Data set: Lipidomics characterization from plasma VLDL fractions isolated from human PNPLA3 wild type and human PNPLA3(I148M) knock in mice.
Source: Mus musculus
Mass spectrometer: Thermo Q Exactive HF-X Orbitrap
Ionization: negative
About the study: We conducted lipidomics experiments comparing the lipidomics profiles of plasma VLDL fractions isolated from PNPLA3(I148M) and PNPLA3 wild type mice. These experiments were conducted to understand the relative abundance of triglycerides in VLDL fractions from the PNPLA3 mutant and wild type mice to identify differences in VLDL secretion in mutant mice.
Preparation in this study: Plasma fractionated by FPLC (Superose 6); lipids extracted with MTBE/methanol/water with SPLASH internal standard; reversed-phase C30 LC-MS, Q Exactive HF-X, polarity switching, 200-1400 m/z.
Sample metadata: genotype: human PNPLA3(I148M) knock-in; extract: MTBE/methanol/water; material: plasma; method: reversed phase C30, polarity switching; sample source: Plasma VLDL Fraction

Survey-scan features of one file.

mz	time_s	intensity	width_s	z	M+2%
208.0496	974	4.9e4	11	-	-
209.9268	974	4.9e4	14	-	-
550.9449	975	7.5e4	14	-	-
239.9029	976	6.9e4	11	-	-
349.8753	976	6.9e4	8	-	-
355.0874	976	6.8e4	9	-	-
224.9578	977	1.4e5	37	-	-
390.8711	977	1.1e5	5	-	-
235.9192	977	7.2e4	15	-	-
756.9453	978	1.1e5	22	-	-
536.8641	978	6.8e4	20	-	-
411.3851	978	6.3e4	6	-	-
249.2141	979	9.2e4	24	-	-
300.0817	979	7.1e4	9	-	-
249.9639	980	1.7e5	13	-	-
357.1167	980	8.9e4	5	-	-
278.1110	980	7.1e4	7	-	-
642.8078	980	6.5e4	10	-	-
484.9553	980	6.5e4	12	-	-
567.5366	980	5.9e4	8	-	-
731.6228	980	7.4e4	26	-	-
616.8709	980	6.8e4	10	-	-
231.1102	980	6.7e4	11	-	-
248.8312	981	9.2e4	9	-	-
602.8525	981	5.1e4	4	-	-
386.1302	982	7.3e4	11	-	-
554.8738	983	9.8e4	16	-	-
507.2077	983	9.7e4	72	-	-
230.0975	983	5.5e4	11	-	-
225.8971	984	7.4e4	11	-	-
248.9372	986	1.2e5	16	-	-
280.0900	987	1.1e5	30	-	-
414.1250	987	8.5e4	15	-	-
230.0415	987	7.3e4	57	-	-
550.8803	987	1.2e5	11	-	-
344.0912	987	6.4e4	10	-	-
537.5262	987	6.2e4	13	-	-
534.9325	987	4.9e4	6	-	-
249.9639	988	1.8e5	15	-	-
497.4592	988	6.0e4	11	-	-
539.5051	989	9.0e4	52	-	-
287.0696	990	1.1e5	41	-	-
290.1196	990	9.8e4	11	-	-
536.8638	990	8.0e4	7	-	-
266.9103	990	7.4e4	13	-	-
399.9599	990	6.7e4	7	-	-
203.0600	990	6.6e4	5	-	-
247.7949	990	5.8e4	7	-	-
249.0098	991	1.1e5	18	-	-
552.9428	991	8.4e4	53	-	-
583.5308	993	8.4e4	13	-	-
719.5878	993	8.2e4	11	-	-
439.8893	993	5.8e4	16	-	-
640.8100	994	1.1e5	22	-	-
249.1176	995	9.1e4	41	-	-
208.0726	995	8.4e4	73	-	-
218.0782	995	7.4e4	7	-	-
228.9054	995	7.2e4	19	-	-
523.5096	995	7.7e4	39	-	-
273.1206	995	7.6e4	7	-	-
317.9655	996	6.8e4	5	-	-
539.7877	997	2.0e5	4	-	-
560.8763	997	1.8e5	7	-	-
498.7861	997	1.7e5	4	-	-
224.9601	998	1.4e5	13	-	-
238.0080	998	9.6e4	23	-	-
350.8679	998	8.6e4	4	-	-
413.0907	998	8.3e4	5	-	-
358.0866	998	7.9e4	47	-	-
482.4669	998	7.4e4	26	-	-
500.9075	998	6.1e4	5	-	-
248.8271	999	1.0e5	33	-	-
339.9045	999	9.5e4	34	-	-
582.9091	999	7.3e4	9	-	-
285.9094	1000	1.3e5	33	-	-
209.1543	1000	8.5e4	45	-	-
920.9535	1000	6.7e4	18	-	-
249.9638	1001	1.8e5	6	-	-
300.0817	1001	9.7e4	21	-	-
550.9454	1001	8.3e4	17	-	-
317.0968	1001	8.2e4	33	-	-
218.0781	1001	7.1e4	4	-	-
425.4005	1002	9.6e4	11	-	-
329.1584	1002	8.6e4	22	-	-
247.7947	1002	7.0e4	6	-	-
840.9462	1002	8.8e4	86	-	-
317.9656	1002	7.2e4	6	-	-
582.8821	1002	6.1e4	12	-	-
235.9192	1003	7.3e4	18	-	-
472.9358	1003	7.1e4	7	-	-
414.1251	1004	9.3e4	13	-	-
528.4705	1004	8.3e4	26	-	-
216.1178	1005	8.6e4	11	-	-
427.9713	1005	7.0e4	17	-	-
225.8970	1006	7.5e4	35	-	-
386.1298	1006	7.1e4	17	-	-
358.8995	1007	1.1e5	21	-	-
455.4115	1007	9.0e4	20	-	-
497.4590	1007	8.8e4	20	-	-
484.9551	1007	8.4e4	23	-	-
536.8644	1007	7.9e4	13	-	-
230.0976	1007	5.8e4	17	-	-
278.1111	1008	9.4e4	36	-	-
237.9308	1008	6.2e4	9	-	-
218.0781	1009	9.0e4	25	-	-
315.0820	1009	7.7e4	15	-	-
756.9455	1009	8.6e4	28	-	-
399.9601	1009	6.1e4	18	-	-
642.8072	1011	7.9e4	8	-	-
640.8106	1012	7.4e4	17	-	-
349.8753	1012	5.2e4	7	-	-
249.9639	1013	1.7e5	21	-	-
250.1603	1013	9.6e4	22	-	-
719.5877	1013	6.8e4	9	-	-
203.0601	1013	6.5e4	24	-	-
301.1155	1014	7.6e4	15	-	-
235.9192	1014	6.7e4	12	-	-
500.4395	1014	6.4e4	7	-	-
224.9569	1015	1.4e5	18	-	-
701.5850	1015	9.3e4	28	-	-
512.4774	1015	8.1e4	15	-	-
610.8427	1016	7.8e4	11	-	-
709.6476	1017	1.3e5	15	-	-
357.1159	1017	8.9e4	4	-	-
375.1639	1017	7.9e4	10	-	-
427.1566	1017	6.6e4	11	-	-
306.9195	1018	8.4e4	5	-	-
496.4819	1018	6.2e4	7	-	-
212.9878	1018	6.1e4	15	-	-
582.8825	1018	6.0e4	10	-	-
443.1514	1020	1.2e5	27	-	-
466.9455	1021	5.6e4	14	-	-
358.8995	1022	9.1e4	7	-	-
425.4007	1022	8.2e4	17	-	-
386.1302	1022	8.0e4	5	-	-
247.7947	1022	7.9e4	7	-	-
230.0977	1022	7.6e4	10	-	-
231.1103	1022	7.5e4	27	-	-
250.1602	1022	7.3e4	18	-	-
239.9029	1022	6.8e4	18	-	-
248.7298	1023	1.6e5	20	-	-
249.2140	1023	1.2e5	18	-	-
536.8646	1023	8.8e4	10	-	-
762.6020	1023	8.6e4	12	-	-
528.4702	1023	7.3e4	21	-	-
249.2201	1023	7.1e4	5	-	-
259.9360	1024	1.1e5	104	-	-
534.9315	1024	8.7e4	12	-	-
582.9091	1024	8.0e4	55	-	-
219.0985	1024	7.2e4	12	-	-
200.9192	1025	1.6e5	27	-	-
514.8938	1025	1.3e5	31	-	-
262.9897	1025	8.7e4	30	-	-
611.5610	1025	6.9e4	6	-	-
550.9454	1025	1.1e5	15	-	-
703.5923	1025	1.1e5	5	-	-
550.8804	1025	1.0e5	123	-	-
731.6218	1025	1.0e5	34	-	-
249.1176	1025	8.3e4	21	-	-
273.1207	1025	6.9e4	11	-	-
313.0468	1025	5.4e4	10	-	-
249.0097	1026	1.9e5	12	-	-
224.9591	1026	1.6e5	41	-	-
390.8711	1026	5.3e4	8	-	-
482.9577	1027	8.1e4	86	-	-
616.8714	1027	6.6e4	8	-	-
414.1249	1028	8.8e4	34	-	-
439.8893	1028	4.8e4	6	-	-
317.9656	1029	7.8e4	17	-	-
248.8272	1030	8.3e4	10	-	-
227.0281	1030	7.1e4	79	-	-
551.5418	1030	5.4e4	6	-	-
312.9112	1031	7.1e4	6	-	-
315.0820	1032	9.3e4	15	-	-
497.4589	1032	7.9e4	7	-	-
278.1111	1032	6.1e4	6	-	-
831.6611	1033	1.5e5	7	1	-
209.9266	1033	6.6e4	5	-	-
510.4972	1033	5.0e4	9	-	-
540.8579	1034	1.1e5	24	-	-
467.9482	1034	7.7e4	12	-	-
247.7948	1034	7.4e4	7	-	-
249.2144	1035	8.3e4	10	-	-
306.9195	1036	8.3e4	15	-	-
430.9282	1036	5.9e4	5	-	-
313.0467	1036	5.9e4	10	-	-
500.4394	1037	7.1e4	19	-	-
610.8424	1037	6.0e4	16	-	-
249.1202	1038	7.9e4	8	-	-
264.9344	1038	7.8e4	14	-	-
399.9601	1038	7.2e4	21	-	-
349.8753	1038	5.7e4	12	-	-
425.4006	1040	8.0e4	50	-	-
512.4775	1040	6.5e4	25	-	-
248.8304	1041	9.6e4	38	-	-
362.9416	1041	8.3e4	28	-	-
736.5855	1041	5.2e4	12	-	-
212.9878	1041	5.8e4	9	-	-
642.8070	1042	7.7e4	9	-	-
1029.8734	1043	5.5e4	4	-	-
652.8290	1044	8.2e4	15	-	-
772.9581	1044	6.8e4	13	-	-
552.9432	1045	8.4e4	15	-	-
640.8098	1045	6.8e4	9	-	-
227.9817	1045	6.2e4	5	-	-
560.8762	1046	1.7e5	4	-	-
358.8993	1046	9.1e4	6	-	-
331.1131	1047	7.5e4	7	-	-
292.0903	1047	7.4e4	15	-	-
208.0495	1047	6.7e4	4	-	-
346.9972	1047	6.5e4	6	-	-
551.5417	1048	9.1e4	14	-	-
714.6245	1048	9.1e4	10	-	-
239.9029	1048	7.6e4	8	-	-
235.9192	1048	6.7e4	24	-	-
538.9266	1048	1.0e5	75	-	-
762.6026	1048	9.0e4	15	-	-
500.9070	1048	7.1e4	36	-	-
743.5962	1048	7.0e4	5	-	-
536.8640	1049	1.1e5	30	-	-
287.0696	1049	9.6e4	33	-	-
249.1170	1050	9.6e4	14	-	-
455.4113	1050	8.3e4	26	-	-
413.0908	1051	9.3e4	40	-	-
304.9144	1052	9.4e4	37	-	-
455.1517	1053	1.1e5	43	-	-
285.9093	1053	9.6e4	45	-	-
288.9365	1053	8.9e4	10	-	-
396.8917	1053	6.6e4	10	-	-
513.4520	1053	6.4e4	4	-	-
457.1673	1054	8.3e4	5	-	-
278.1111	1054	7.9e4	13	-	-
229.1079	1054	6.9e4	11	-	-
468.4510	1055	9.6e4	88	-	-
313.0468	1055	7.2e4	5	-	-
639.5940	1055	7.7e4	7	-	-
472.9362	1055	6.1e4	4	-	-
510.4976	1056	7.0e4	11	-	-
582.8826	1056	6.1e4	8	-	-
983.8406	1057	1.1e5	6	1	-
312.9112	1057	7.9e4	7	-	-
212.9880	1057	7.0e4	8	-	-
525.4708	1057	5.9e4	5	-	-
244.1067	1057	5.6e4	7	-	-
709.6469	1058	1.2e5	19	-	-
231.0486	1058	1.1e5	67	-	-
230.0976	1058	8.4e4	24	-	-
315.0820	1058	8.1e4	11	-	-
610.8428	1058	5.7e4	9	-	-
372.1272	1059	9.1e4	104	-	-
362.9414	1059	8.1e4	8	-	-
247.9833	1059	6.2e4	7	-	-
306.9196	1060	9.1e4	15	-	-
358.8994	1060	8.5e4	8	-	-
248.9326	1060	7.7e4	9	-	-
471.9439	1060	6.7e4	10	-	-
208.0726	1061	8.0e4	16	-	-
616.8702	1061	6.8e4	9	-	-
235.9192	1061	6.7e4	5	-	-
557.8338	1062	1.5e5	5	-	-
317.9658	1062	9.3e4	18	-	-
239.9030	1062	9.3e4	12	-	-
348.8598	1062	6.4e4	9	-	-
550.9451	1062	6.0e4	11	-	-
292.0900	1062	5.4e4	4	-	-
536.9294	1063	1.2e5	6	-	-
262.9898	1063	7.8e4	10	-	-
534.9317	1063	5.7e4	5	-	-
250.1605	1063	1.1e5	18	-	-
624.8599	1063	1.0e5	10	-	-
238.0080	1063	8.2e4	37	-	-
840.9472	1063	8.1e4	6	-	-
399.9602	1064	8.7e4	23	-	-
484.9551	1064	7.9e4	41	-	-
467.9485	1064	7.6e4	48	-	-
250.9644	1064	5.9e4	13	-	-
301.5252	1064	5.5e4	19	-	-
209.9265	1065	7.3e4	18	-	-
485.4206	1065	6.4e4	8	-	-
247.7947	1066	8.5e4	41	-	-
278.1111	1068	8.1e4	30	-	-
500.9063	1069	7.1e4	7	-	-
541.4835	1069	7.0e4	5	-	-
362.9418	1070	8.5e4	6	-	-
311.0479	1070	6.7e4	6	-	-
714.6239	1070	5.6e4	9	-	-
736.5862	1070	5.4e4	9	-	-
249.2142	1070	1.0e5	9	-	-
639.5932	1070	9.4e4	12	-	-
317.9657	1070	8.8e4	4	-	-
690.9554	1070	7.7e4	24	-	-
352.8543	1071	1.5e5	7	-	-
235.9194	1071	5.9e4	10	-	-
248.9371	1072	1.3e5	29	-	-
500.4394	1072	8.3e4	38	-	-
565.5566	1072	7.5e4	11	-	-
658.8196	1072	6.1e4	4	-	-
758.9426	1072	5.8e4	13	-	-
560.8765	1073	1.5e5	9	-	-
285.9092	1073	9.4e4	66	-	-
540.8580	1073	7.9e4	29	-	-
540.5093	1073	6.0e4	14	-	-
455.4114	1074	1.1e5	11	-	-
793.6298	1074	7.6e4	14	-	-
511.4738	1075	1.8e5	154	-	-
506.8971	1075	1.1e5	24	-	-
313.0466	1075	8.4e4	15	-	-
590.8980	1075	7.4e4	13	-	-
991.9037	1076	1.0e5	5	-	-
1079.8591	1076	9.2e4	6	-	-
472.9364	1076	7.9e4	15	-	-
584.5336	1076	6.4e4	12	-	-
482.4666	1077	1.2e5	58	-	-
1029.8710	1077	8.0e4	9	-	-
266.9103	1077	7.6e4	26	-	-
203.0600	1077	6.4e4	18	-	-
315.1425	1077	6.2e4	11	-	-
743.5964	1077	8.4e4	6	-	-
427.1569	1077	7.4e4	8	-	-
525.4707	1077	7.2e4	8	-	-
367.9075	1077	6.8e4	4	-	-
219.0986	1077	6.0e4	10	-	-
246.1213	1077	5.2e4	8	-	-
253.0893	1078	8.7e4	11	-	-
553.5221	1078	6.7e4	11	-	-
241.0947	1078	6.2e4	8	-	-
317.9657	1079	8.7e4	18	-	-
468.4512	1080	8.8e4	7	-	-
386.1298	1080	8.1e4	11	-	-
239.9030	1080	8.1e4	16	-	-
550.9455	1080	7.2e4	8	-	-
325.9560	1080	5.9e4	16	-	-
300.9766	1080	5.2e4	11	-	-
249.2139	1081	8.7e4	15	-	-
731.6224	1081	7.2e4	21	-	-
292.0905	1081	6.5e4	5	-	-
840.9461	1082	9.8e4	29	-	-
262.9896	1082	8.3e4	10	-	-
920.9524	1082	6.3e4	7	-	-
212.9878	1082	5.5e4	5	-	-
482.9578	1083	6.9e4	8	-	-
512.4775	1083	6.2e4	13	-	-
624.8591	1084	8.2e4	11	-	-
208.0726	1084	8.0e4	13	-	-
427.9717	1084	7.4e4	39	-	-
344.0912	1084	5.0e4	4	-	-
540.5085	1084	8.9e4	8	-	-
244.1067	1084	7.5e4	40	-	-
362.9414	1085	8.5e4	41	-	-
484.9550	1085	6.5e4	25	-	-
471.9432	1085	6.0e4	9	-	-
227.0282	1086	1.1e5	33	-	-
357.1154	1086	1.0e5	8	-	-
709.6476	1086	9.2e4	22	-	-
736.5867	1086	9.0e4	24	-	-
342.0532	1086	8.2e4	11	-	-
331.1130	1086	7.0e4	11	-	-
485.4203	1086	5.7e4	7	-	-
248.8292	1087	1.0e5	62	-	-
218.0781	1088	9.5e4	58	-	-
273.1206	1088	9.3e4	27	-	-
595.5685	1088	8.8e4	21	-	-
584.5335	1088	7.6e4	4	-	-
250.1602	1089	9.3e4	4	-	-
386.1300	1089	8.7e4	5	-	-
209.9265	1089	6.5e4	9	-	-
235.9194	1089	6.0e4	11	-	-
551.5417	1090	1.0e5	38	-	-
355.0871	1091	9.7e4	142	-	-
582.8818	1091	7.0e4	11	-	-
455.4112	1091	6.5e4	6	-	-
731.6221	1092	1.0e5	14	-	-
639.5930	1092	9.9e4	13	-	-
525.4706	1092	8.4e4	6	-	-
439.8893	1092	6.3e4	12	-	-
569.5149	1092	8.2e4	6	-	-
793.6298	1092	7.7e4	6	-	-
743.5965	1092	6.2e4	7	-	-
468.4516	1095	7.9e4	10	-	-
552.9429	1096	8.7e4	21	-	-
798.6069	1096	8.5e4	13	-	-
262.9897	1096	8.3e4	7	-	-
920.9516	1096	7.0e4	5	-	-
300.9764	1096	5.6e4	17	-	-
243.0604	1097	1.1e5	36	-	-
259.9361	1097	1.1e5	33	-	-
485.4209	1097	9.7e4	18	-	-
249.1192	1097	9.5e4	41	-	-
540.5094	1097	7.7e4	5	-	-
772.9583	1097	7.3e4	16	-	-
287.0697	1098	9.8e4	35	-	-
315.0821	1098	7.8e4	25	-	-
425.4008	1098	7.7e4	15	-	-
427.1567	1098	7.5e4	11	-	-
616.8708	1098	7.4e4	8	-	-
250.9643	1098	7.1e4	18	-	-
719.5871	1098	6.9e4	4	-	-
314.1090	1098	6.7e4	4	-	-
414.1249	1099	1.1e5	18	-	-
208.0727	1099	7.6e4	29	-	-
